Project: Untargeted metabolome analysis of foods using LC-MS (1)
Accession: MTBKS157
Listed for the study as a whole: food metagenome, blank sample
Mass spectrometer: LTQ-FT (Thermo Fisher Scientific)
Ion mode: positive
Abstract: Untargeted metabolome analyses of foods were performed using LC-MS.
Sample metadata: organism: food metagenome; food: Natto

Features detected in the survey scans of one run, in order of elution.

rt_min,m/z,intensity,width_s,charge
58.11,813.465,1.1e6,21,1
58.11,1234.093,6.2e5,15,1
58.11,1327.630,2.5e5,15,2
58.11,829.458,1.5e5,19,-
58.17,1174.656,3.3e5,14,1
58.17,587.829,2.9e5,20,2
58.17,1421.667,2.7e5,20,1
58.17,289.092,2.0e5,28,-
58.26,1149.574,1.8e5,18,1
58.26,871.468,1.4e5,24,1
58.26,1292.124,1.3e5,18,2
58.34,929.511,4.0e5,20,1
58.34,1349.638,2.0e5,15,1
58.34,675.322,1.8e5,15,2
58.34,1017.527,1.5e5,19,1
58.40,783.449,4.7e5,34,1
58.46,747.503,2.0e5,17,1
58.51,751.477,5.2e5,22,1
58.51,418.269,2.0e5,37,1
58.51,470.229,1.3e5,19,1
58.57,1204.066,1.6e5,12,1
58.63,1203.578,3.6e5,17,-
58.63,915.497,3.0e5,20,1
58.71,1059.542,2.1e5,16,1
58.74,740.401,4.1e5,17,1
58.79,1087.623,2.3e5,20,1
58.85,1421.667,2.7e5,18,1
58.91,617.405,6.3e5,16,1
58.91,423.362,1.8e5,23,1
58.91,635.415,1.4e5,19,1
58.96,1149.571,2.6e5,13,1
58.96,719.332,1.3e5,23,2
59.00,1203.581,4.4e5,17,1
59.00,1437.655,1.3e5,17,1
59.06,610.324,2.8e5,23,1
59.06,1218.583,2.3e5,16,2
59.13,617.801,4.1e5,20,2
59.17,759.299,6.5e5,20,1
59.17,817.428,5.0e5,20,1
59.17,945.506,4.5e5,23,1
